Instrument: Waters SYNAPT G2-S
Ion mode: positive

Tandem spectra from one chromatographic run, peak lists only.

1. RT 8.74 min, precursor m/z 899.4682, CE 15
55.9306 51
57.9808 45
80.0934 82
81.0889 37
86.0968 43
112.9182 62
148.0390 47
160.9745 56
310.3763 71
326.7238 100
420.8695 47
718.5947 59
733.1417 40
741.1360 37
749.2943 40
773.7725 65
800.9472 38
803.7757 97
807.0316 84
807.5410 54
809.6885 80
811.5825 59
819.6601 68
823.7195 43
834.5758 81
837.5352 43
842.9601 71
857.9155 52
858.3190 66
860.2197 37
863.8964 56
872.3438 62
875.6223 37
880.8528 72
887.4403 37
895.4896 47

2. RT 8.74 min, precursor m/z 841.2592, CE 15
70.0648 36
84.0443 32
84.0807 56
86.0958 48
120.0800 64
129.1017 100
136.0749 32
186.0426 30
665.7101 36
673.7150 30
732.4329 32
735.6712 30
751.1772 30
762.5410 32
764.3397 42
764.7638 74
766.0760 37
772.8439 65
780.2314 55
789.0203 38
790.2967 36
805.1442 44
807.2488 51
817.8984 31
817.9189 30
819.8352 34
821.9142 43
826.0741 50
826.3123 44
828.3179 34
831.5829 49
831.9575 36
835.1188 41
838.6755 43
839.2044 45
839.6792 32

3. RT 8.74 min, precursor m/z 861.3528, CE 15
84.0814 44
86.0972 73
110.1478 63
120.0808 48
129.1012 43
136.0767 48
683.8354 47
717.1451 77
743.0497 44
749.6041 59
757.8698 47
775.2436 100
783.7906 56
784.3786 44
800.7650 43
802.3809 53
804.2969 45
804.4688 75
810.5684 65
814.3660 44
816.4036 79
819.2489 45
820.2427 52
824.4016 59
824.7852 72
827.9195 56
830.6379 46
840.2386 93
842.0170 66
848.7648 67
850.3556 50
850.6141 45
851.7806 71
853.3701 61
856.9909 48
858.6839 51

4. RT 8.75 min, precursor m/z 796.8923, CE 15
70.0653 35
84.0801 82
86.0966 100
107.0007 76
110.0717 40
120.0808 85
129.1012 79
208.2592 93
571.2910 34
625.7398 36
631.6687 40
641.8312 35
657.0781 55
663.0320 37
675.1907 45
680.1637 45
687.3184 35
696.5703 54
701.0296 41
712.3875 34
712.6701 80
714.8914 50
718.1609 47
735.8002 35
736.1018 55
755.9984 81
763.1274 45
765.8958 46
766.7968 63
768.5463 44
772.4719 75
776.5762 45
786.9298 77
791.1586 43
791.7251 66
793.4118 36

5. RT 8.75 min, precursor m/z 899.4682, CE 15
70.0655 38
86.0963 42
120.0805 34
129.1019 32
136.0764 35
720.4620 33
761.9326 39
798.8165 73
800.7543 33
807.2427 52
821.0689 45
821.3813 38
823.3206 33
823.3497 37
830.6407 41
847.6023 29
849.1232 32
857.2587 36
865.8140 100
866.4485 29
867.1781 64
867.2617 43
867.5707 31
870.1801 34
876.2963 44
881.4310 49
883.3754 54
884.2733 34
889.8052 31
890.6857 30
890.8423 75
893.0333 39
895.4012 37
896.5067 29
897.0491 34
897.5358 33

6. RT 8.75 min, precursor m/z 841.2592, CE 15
86.0966 58
110.0714 44
120.0807 77
129.1015 100
136.0755 60
617.8500 37
631.3988 36
689.8401 58
699.3826 44
726.5122 65
756.3952 44
764.2405 35
766.8242 80
768.8630 35
774.0960 61
793.6515 36
793.9073 38
805.4236 54
816.2979 53
819.5528 35
819.9893 56
822.0511 39
826.7540 42
827.4951 39
828.5065 38
829.2780 51
830.7191 38
833.5948 57
833.7177 38
834.1607 36
835.7393 35
836.4941 63
837.2592 39
837.5015 43
839.2665 36
839.6171 52

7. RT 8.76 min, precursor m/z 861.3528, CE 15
86.0962 43
120.0805 68
129.1016 66
136.0758 74
606.3226 38
728.0329 38
737.8306 41
740.7811 47
741.9645 48
751.5480 60
771.8276 88
783.6407 71
787.0891 48
789.2875 37
794.4089 50
798.2646 100
806.4498 43
807.2456 53
807.7397 59
807.8080 51
808.8742 45
816.9714 56
820.2061 62
824.2983 38
831.3677 41
836.5140 65
837.4196 51
839.5653 41
840.8956 50
843.3951 49
843.5549 54
848.2952 49
851.4064 82
852.4498 42
853.7656 67
857.6595 94

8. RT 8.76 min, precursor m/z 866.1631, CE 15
70.0659 40
86.0972 81
110.0704 46
120.0808 98
129.1014 83
136.0760 68
617.3437 41
645.2445 56
734.4795 40
735.2163 37
749.4241 37
752.1305 40
759.8807 39
762.6447 56
776.3525 58
780.0006 67
792.4861 62
797.1160 63
800.0350 40
805.3073 83
815.9920 60
825.1191 69
828.4436 51
838.5333 36
839.6663 100
841.6162 58
842.9374 35
844.6280 53
846.6171 48
847.9951 38
848.8367 58
855.6762 36
855.8267 53
857.0642 41
858.0928 77
862.4276 38

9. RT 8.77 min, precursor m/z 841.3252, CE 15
51.9363 36
51.9733 53
52.0430 32
54.0039 67
55.0287 34
58.9316 40
68.0648 76
69.8936 69
69.9019 44
69.9315 83
84.0804 38
85.9971 71
93.1303 50
123.1141 92
129.1022 100
136.0754 35
143.9273 56
199.9078 71
264.9496 46
726.5770 35
738.4905 41
740.4785 33
743.4465 32
769.1832 41
772.6514 64
781.3431 58
809.8591 41
811.4646 38
814.0213 74
820.7023 97
823.8515 37
831.6229 33
831.7997 57
835.4470 44
839.1915 32
839.6176 44

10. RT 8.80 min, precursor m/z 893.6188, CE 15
84.0808 53
86.0960 62
120.0816 38
129.1028 59
136.0763 64
609.0587 46
772.9055 46
780.3962 43
790.1946 35
800.5484 100
804.2316 38
807.3792 36
817.5087 46
825.0170 67
838.4254 36
844.8069 42
845.5154 42
846.8549 59
847.4204 36
847.7605 36
847.8611 43
858.9144 38
861.1854 47
863.5690 56
864.4288 46
865.2327 39
865.3031 42
868.1566 48
870.8012 38
872.0696 42
873.7155 39
875.5412 46
878.9172 58
881.1651 39
881.7813 37
890.4912 36

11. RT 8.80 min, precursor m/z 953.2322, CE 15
84.0799 41
120.0806 37
775.4142 49
788.8464 33
791.3070 33
813.7429 33
831.2595 34
831.6708 42
863.5787 51
881.8858 100
896.0659 34
913.4728 54
919.8187 70
921.2350 37
924.7343 35
924.8196 38
925.5652 41
928.9048 42
931.7002 48
937.1660 40
937.5625 46
938.2487 40
938.4778 38
940.6326 51
940.7718 60
941.0304 32
941.7685 40
944.0298 37
945.4929 54
946.3251 100
949.4270 82
950.5235 47
950.5602 70
950.9391 33
951.3127 65
951.6531 44

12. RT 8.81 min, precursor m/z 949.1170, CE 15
84.0804 35
86.0961 36
120.0810 62
129.1016 35
720.2552 37
797.1177 45
797.1713 36
801.9084 41
831.8503 37
831.9449 31
839.3941 100
869.6293 31
873.8353 35
878.1689 41
879.9197 48
884.0475 34
885.1086 33
891.8674 62
896.9564 31
898.3034 35
902.8853 41
905.3345 33
910.5556 47
917.1102 58
919.6699 33
929.3352 37
929.7897 42
930.0294 57
934.5806 40
935.2073 30
936.9839 47
938.6574 33
945.1033 36
945.1750 34
946.7233 31
947.3085 44

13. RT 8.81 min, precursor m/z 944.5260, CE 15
86.0967 52
129.1024 48
738.2292 48
753.5995 44
785.9570 38
829.1257 47
831.2703 38
839.2062 60
850.2529 100
855.0654 41
865.9203 64
866.0797 70
875.0929 65
887.9381 59
897.5884 48
902.2591 46
904.8005 56
908.5422 58
910.7239 47
918.2979 51
918.3980 49
920.1166 52
920.2987 51
920.4656 51
923.0468 49
928.0867 61
930.5628 40
931.0991 39
931.3909 51
933.1915 48
933.4208 45
936.9370 39
939.7404 63
940.5363 39
942.9980 66
943.0239 39

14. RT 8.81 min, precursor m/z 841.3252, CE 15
70.0651 55
84.0807 74
86.0957 65
120.0810 79
129.0996 40
129.1028 100
695.8326 49
712.5760 41
760.4039 49
763.9184 36
765.0895 39
770.7538 66
784.3831 48
789.5593 41
790.0549 47
791.6816 56
800.3694 59
809.7417 36
813.4186 40
821.8073 37
822.4405 55
822.8980 37
824.4910 39
826.9372 41
828.4407 37
830.5460 43
831.0182 43
833.5225 51
834.9188 38
836.2682 36
837.9065 39
838.7393 45
839.0261 39
839.3812 37
839.6073 72
841.3260 63

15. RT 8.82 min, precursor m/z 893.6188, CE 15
70.0656 43
84.0449 41
84.0801 45
86.0959 72
120.0803 57
129.1014 69
707.4051 52
717.4309 52
729.0887 58
790.8584 37
801.6334 43
804.0042 62
806.2806 47
811.1896 45
813.1394 95
814.3122 43
815.1100 50
820.2512 39
822.5267 48
824.4968 45
849.2244 64
855.4910 44
858.5818 42
858.8654 82
858.8821 43
861.2012 81
863.5930 69
864.4740 39
870.1281 40
870.8210 43
877.1520 43
879.1327 49
879.3477 40
881.1241 100
885.7497 73
887.2148 45

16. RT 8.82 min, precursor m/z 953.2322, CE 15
86.0963 55
120.0808 82
129.1028 100
721.8478 44
798.9925 68
841.2299 65
857.3071 51
861.8888 67
865.9012 47
892.1507 41
897.8555 40
898.9822 56
906.5342 68
909.6946 40
914.8513 95
928.9120 40
932.1976 68
932.9333 60
934.6853 43
936.2472 49
936.4756 48
938.5836 44
944.3774 45
948.5818 47
949.3073 42
949.6836 43
949.7581 100
950.1472 42
950.5360 41
950.9082 86
951.6641 75

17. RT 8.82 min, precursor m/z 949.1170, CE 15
120.0812 70
704.1042 43
755.5874 42
768.1046 100
778.3162 42
799.2396 42
808.8986 42
820.5784 56
820.8005 35
835.9077 46
842.5823 38
844.8039 52
856.0005 56
882.6934 42
886.3981 66
886.7077 82
889.3944 38
896.4609 37
902.7998 33
919.9883 35
923.9881 65
929.5730 38
932.7338 39
932.9673 33
934.2109 52
935.1448 66
936.6680 42
939.1551 38
939.7835 47
939.9591 51
942.7394 96
943.2477 49
944.5660 72
944.6166 35
945.0965 65
947.4815 58

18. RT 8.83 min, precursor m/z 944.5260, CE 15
84.0808 48
86.0960 42
649.2015 37
682.1787 37
716.0787 33
762.9470 78
771.3730 30
787.5685 78
795.8474 45
797.6463 70
815.0422 33
833.6518 54
847.1080 85
855.7208 39
874.3469 100
875.0486 36
887.5378 31
888.1954 38
892.0577 68
894.0120 32
895.2092 44
906.1324 36
906.4352 34
908.5290 70
912.3583 40
913.1680 33
913.4629 43
918.6494 43
924.8606 49
928.3099 51
929.5324 34
933.4123 39
936.0892 42
942.2775 41
942.7386 53
942.7662 59

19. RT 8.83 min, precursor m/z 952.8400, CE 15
53.0687 59
58.9950 69
72.0531 50
74.0836 70
162.8875 50
758.5035 45
816.0377 44
820.9234 62
836.9515 43
841.5695 50
852.7146 69
853.0505 49
857.7704 42
861.8506 69
874.6669 62
878.7853 44
879.4148 68
886.6396 64
889.9878 58
890.8931 74
891.8469 72
899.0215 74
906.9157 75
911.7802 57
916.2384 63
919.9192 100
920.6909 54
923.1791 52
926.2189 60
926.7728 88
928.7664 43
930.5673 46
939.5925 61
944.2994 43
947.0539 73
949.4434 45

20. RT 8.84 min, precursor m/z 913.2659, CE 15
86.0963 48
120.0807 43
160.1521 45
696.6573 40
727.6913 41
775.1121 52
780.3457 92
788.4822 46
799.0755 61
802.4965 44
803.9234 48
817.0449 40
821.8426 52
831.7151 39
839.6079 38
840.0755 40
844.3353 41
846.7570 61
846.9108 77
849.2225 64
849.5626 42
864.3096 46
870.9413 56
875.0463 59
881.5609 44
883.4318 41
895.3554 40
896.7036 40
897.0695 53
899.1910 48
900.3032 84
908.6330 54
911.5429 58
911.5801 100
911.6080 89
911.7303 69

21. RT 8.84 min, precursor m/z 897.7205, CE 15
84.0812 32
86.0959 52
110.0699 34
120.0804 39
129.1020 34
136.0748 36
159.0914 36
623.1702 27
685.5051 35
732.8481 52
755.7734 38
755.9353 30
763.5981 27
771.8768 30
785.1680 49
800.2198 28
814.9396 34
822.4090 48
828.7296 32
835.3589 40
850.3658 64
857.3104 33
859.8504 38
863.4554 35
870.6154 27
870.7340 27
871.3107 27
871.9535 34
872.9081 45
877.1633 28
882.7276 33
883.7890 33
887.2698 33
893.2273 41
894.8677 65
895.0153 100

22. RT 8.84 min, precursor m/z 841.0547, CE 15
84.0806 51
86.0959 69
120.0795 45
129.0648 35
129.1024 80
631.4039 32
713.7833 72
743.3918 31
749.9385 85
756.6487 41
760.6867 100
764.1276 93
791.9104 77
792.2402 38
800.1234 30
804.8757 55
810.3264 32
813.8983 35
815.1177 35
818.0258 31
819.2106 35
819.6175 55
819.6472 63
821.0192 30
823.4089 49
824.9963 43
827.5881 36
828.8661 56
832.8843 35
833.7251 31
834.0039 29
836.8253 50
838.1186 38
838.1498 31
839.0435 87
839.5364 32

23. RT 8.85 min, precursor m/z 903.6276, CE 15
86.0964 38
129.1014 34
136.0740 28
690.0389 30
759.9528 35
767.0055 66
776.4045 34
779.2660 32
784.7366 57
790.0837 37
806.0779 38
806.1560 46
809.4769 75
812.7188 64
817.6376 35
823.3865 32
824.7047 28
830.0154 100
831.3467 29
839.2418 72
839.5790 29
840.6366 70
843.4060 38
858.5837 32
863.5516 31
878.0762 38
879.9777 32
883.3966 39
888.9643 56
893.1068 32
893.4991 41
893.9337 53
895.0731 36
896.8401 31
896.9873 34
899.9236 31

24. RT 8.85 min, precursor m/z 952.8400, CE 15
129.1024 68
676.0328 36
755.1550 32
773.2739 39
777.8207 33
796.9333 35
799.0016 48
809.8812 45
823.0986 34
827.8901 33
843.9545 31
846.2468 51
871.3407 29
879.0335 29
889.7718 34
893.5150 41
896.9843 41
897.5079 34
907.9965 35
925.5027 29
925.8311 32
927.0331 30
928.4461 38
933.1344 33
940.2447 32
941.6148 35
941.9075 32
942.0291 80
942.2481 72
942.9766 32
943.0683 37
949.9337 37
950.1998 47
950.9652 58
951.0321 100
951.2275 64

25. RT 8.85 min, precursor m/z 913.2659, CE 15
86.0958 29
136.0746 25
681.5558 73
728.8764 34
748.1064 40
763.3757 42
785.4254 36
798.6639 50
822.0062 44
823.0738 34
831.2899 76
838.9811 45
842.8104 63
849.0026 32
855.1449 42
861.7905 100
866.6211 57
875.4993 98
875.7641 61
876.8056 79
879.1772 33
880.1823 40
881.7066 33
885.0931 44
889.6060 27
892.0812 37
895.4517 27
898.1932 53
905.1853 44
908.0854 32
910.1870 39
910.5894 28
910.7209 26
910.8456 42
910.9640 29
911.7502 44

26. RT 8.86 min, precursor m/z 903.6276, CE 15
86.0976 52
129.1020 65
136.0756 69
704.3386 48
767.3088 63
789.7340 77
801.5032 57
811.1918 57
825.7406 93
828.6395 64
830.4763 47
831.2420 47
831.4132 63
832.3608 80
834.8463 52
835.8174 80
841.7783 57
845.6661 53
846.9143 100
848.2251 64
852.1299 63
855.2036 49
856.2259 66
861.4265 59
863.8616 51
865.4190 65
866.7208 93
869.6501 71
879.7930 76
889.5059 73
890.2747 74
891.1199 55
898.1897 56
898.5036 55
901.1000 49
902.0122 48

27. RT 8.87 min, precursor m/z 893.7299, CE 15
56.0293 39
56.0409 40
62.0831 43
70.9047 74
114.8653 70
121.8673 37
129.1024 38
178.0296 64
399.1747 39
739.6841 35
746.8590 69
775.9460 36
786.8347 49
803.8112 48
804.9361 66
805.5463 38
811.6131 51
817.5274 53
822.0519 46
838.6237 61
841.1932 36
841.7682 40
844.8333 53
846.8017 100
851.1811 77
852.9100 34
857.4368 61
859.0060 42
861.0836 37
862.0857 34
865.6405 39
871.3414 54
882.5067 49
884.6725 32
886.4934 39
887.3665 35

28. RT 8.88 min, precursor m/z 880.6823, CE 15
86.0969 49
120.0824 34
129.1016 74
136.0767 27
166.9592 26
574.7034 28
669.1478 35
707.7805 24
722.0376 23
735.2866 23
753.3040 36
779.9505 57
794.1624 27
801.9172 30
804.6434 100
823.5183 23
825.4141 23
832.6500 29
833.2324 34
836.6669 37
846.9272 46
851.2841 51
852.9677 32
856.3136 26
858.9013 24
863.3577 51
865.0367 26
868.3972 23
871.1285 42
872.6620 23
872.8379 23
874.5308 39
875.8499 22
877.0859 25
878.6846 27
878.8924 31

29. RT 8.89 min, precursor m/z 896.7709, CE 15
120.0803 29
628.5658 27
644.0142 27
700.9437 27
734.0250 64
738.8519 41
756.2513 48
771.3878 26
780.6177 50
791.9186 100
793.6959 30
796.9278 28
803.6944 26
807.3172 30
809.9893 27
810.9131 32
822.1721 28
823.0828 50
831.1943 49
837.7451 30
844.4518 45
851.5434 29
854.0029 31
861.9210 27
867.0768 49
867.5886 30
868.3488 36
875.7654 43
876.3848 63
876.5483 44
877.1115 35
883.2355 30
885.3242 31
888.3333 26
891.0146 32
893.6145 26

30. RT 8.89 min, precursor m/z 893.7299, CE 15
84.0808 47
120.0804 84
129.1019 97
659.9344 53
701.2592 45
717.9295 63
723.6091 44
756.9248 45
814.8450 54
814.9610 42
818.8214 48
824.9908 78
827.6312 49
834.1036 48
834.9816 48
846.7912 47
846.8370 66
847.5696 47
847.7714 64
856.0623 43
864.5257 43
865.3766 45
867.6863 54
868.5559 45
870.7401 46
870.7599 100
872.7536 64
879.2036 42
879.6659 49
880.5007 57
885.5203 51
885.5983 59
888.0593 61
890.5264 79
890.9199 55
891.1420 55

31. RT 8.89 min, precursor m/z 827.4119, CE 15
70.0635 35
84.0806 48
86.0967 100
91.0539 53
110.0718 66
120.0806 57
129.1028 41
136.0756 42
671.8969 37
673.6998 71
682.9660 58
685.7568 92
694.9318 37
720.7973 37
721.6299 42
726.4355 77
726.9188 50
728.5375 36
745.7248 49
766.7248 57
772.7862 70
780.5503 38
784.7345 41
785.3237 79
792.2920 80
794.5801 45
794.6182 57
802.4818 36
804.2236 63
810.1934 39
811.7573 41
815.6178 54
816.2655 46
817.2550 39
820.5175 41
825.9039 39

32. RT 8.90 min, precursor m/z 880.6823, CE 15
84.0804 49
129.1029 58
136.0758 37
159.0909 35
688.8915 41
693.3851 35
700.6978 38
734.7516 49
748.2743 37
755.6725 47
758.8014 36
759.8199 39
770.8508 59
773.6234 42
775.3144 62
780.9402 90
785.6653 37
785.8508 36
789.3289 35
796.3221 41
802.9959 40
807.8295 41
831.1744 100
842.0801 56
843.4984 36
844.6879 48
846.1318 40
855.2328 65
858.9322 57
865.2318 95
869.5959 35
869.8102 60
871.6690 41
875.8644 42
876.8237 36
878.4604 51

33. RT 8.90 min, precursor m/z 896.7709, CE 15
70.0659 44
86.0961 48
120.0802 64
129.1012 46
136.0768 41
193.9717 62
749.2979 46
750.1265 38
774.3501 83
775.5851 40
789.0096 54
793.1522 43
794.1083 49
797.2904 39
800.8593 78
818.6422 52
819.8287 40
826.1635 38
830.7726 74
847.6819 49
853.8570 59
857.1677 61
862.7524 92
863.4427 52
864.8065 41
873.7294 41
874.3692 51
876.7141 45
878.2175 38
880.6456 42
881.2322 68
883.5806 38
883.6638 43
886.9509 45
888.9235 100
892.7250 58

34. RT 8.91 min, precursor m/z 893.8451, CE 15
63.0509 43
75.0125 63
79.9313 62
84.0807 40
108.9583 40
122.0861 72
129.1023 66
167.1470 42
172.0253 66
718.0014 81
750.7050 49
761.2715 49
767.8890 53
771.8987 38
813.3411 93
817.2837 44
822.8038 53
840.7336 59
846.3163 40
851.2062 48
851.6985 67
853.8585 38
856.3233 97
856.6866 75
860.0226 52
862.3683 50
863.8423 100
864.7789 87
865.9941 72
867.7312 40
870.7639 77
872.6215 39
873.3243 56
883.3586 53
883.9296 66
885.2965 90

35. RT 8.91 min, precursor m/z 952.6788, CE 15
86.0969 38
129.1030 40
141.0151 95
213.1256 100
697.5104 46
717.3572 39
753.5975 34
789.4945 43
801.3657 44
819.2277 45
823.4535 39
826.1451 41
840.6944 44
843.8655 35
855.0546 34
860.9949 46
873.0642 36
891.3770 78
897.2279 37
897.4326 38
906.7462 46
923.4617 52
930.8778 36
932.3201 35
933.9489 40
935.5593 34
935.9553 47
940.8258 51
944.0640 59
945.0089 42
947.8105 51
948.4861 49
949.1727 34
950.7867 72
951.1631 41
952.6906 44

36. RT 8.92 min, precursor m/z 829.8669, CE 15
120.0801 85
129.1022 53
136.0753 62
197.1286 39
199.0712 40
560.5323 43
667.9095 50
715.5821 88
717.4088 56
723.7539 40
727.6889 41
729.3900 47
729.4023 51
736.3893 44
741.3912 60
744.2453 100
744.6685 42
745.4397 80
748.7117 41
750.5248 42
754.8212 42
759.7259 67
768.3932 53
785.7842 44
795.2838 46
796.8096 48
800.7542 45
810.0790 59
813.0508 54
814.7223 51
817.0377 81
819.6348 42
823.0825 59
825.4604 78
827.1996 80
828.0159 39

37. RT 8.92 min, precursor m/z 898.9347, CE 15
70.0657 77
84.0810 59
86.0970 57
120.0786 61
129.1018 58
136.0759 50
753.3298 50
758.3015 58
766.3897 60
782.3962 94
800.6305 84
802.4939 84
807.6151 50
809.8405 58
810.7175 58
819.1416 55
823.1665 58
830.4139 71
842.2117 83
850.5288 63
863.4490 100
865.6344 53
866.7209 84
872.4504 64
874.9705 83
879.0851 88
880.3377 93
880.3703 67
882.4933 79
886.0983 57
886.2295 60
887.4467 62
888.7299 69
891.3835 70
892.4625 70
896.1370 56

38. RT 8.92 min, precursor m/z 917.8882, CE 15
110.0723 63
120.0805 79
136.0748 54
652.6222 78
735.0349 50
767.4204 66
786.4333 56
796.0976 53
796.6959 90
811.9761 50
826.6631 69
827.3704 74
832.1725 53
841.6703 76
848.5187 53
848.9405 62
853.9515 80
864.0464 70
868.8919 99
871.2052 91
874.5084 77
882.4029 77
886.6491 51
889.5228 58
892.0140 77
895.5536 49
896.5450 92
897.0042 73
906.8699 67
906.9751 61
907.9164 53
912.2076 100
912.2330 52
914.4153 72
914.5451 80
916.3124 55

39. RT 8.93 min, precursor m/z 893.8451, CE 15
84.0807 64
120.0803 38
129.1021 76
136.0752 51
723.2756 38
739.8809 47
763.9340 45
799.3284 48
811.4202 36
811.8450 63
819.1529 43
830.9164 37
832.1862 82
844.8351 36
850.7346 46
852.8335 38
859.4332 100
860.2089 41
863.8118 50
869.3908 45
869.8356 37
870.6761 42
877.3376 50
878.3777 37
879.3266 46
882.0118 37
883.2131 89
885.1626 51
886.8050 61
889.5478 38
891.0115 66
891.4592 46
891.6503 47

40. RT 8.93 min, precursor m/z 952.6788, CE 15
86.0966 79
129.1008 54
717.9290 64
782.8882 55
811.1320 76
824.9865 56
848.6543 53
903.2006 74
905.6227 69
906.3194 60
907.8661 59
911.7598 55
914.7985 56
919.9618 51
925.4919 64
926.1040 61
927.5709 53
927.8005 52
928.7203 70
930.9259 59
931.1122 75
931.8450 70
932.8457 54
932.9213 61
934.1719 58
935.2074 100
935.9011 67
939.6102 79
940.4908 55
941.7829 66
943.1854 98
944.1558 57
949.4893 72
949.5295 52
950.0453 81
951.0950 73
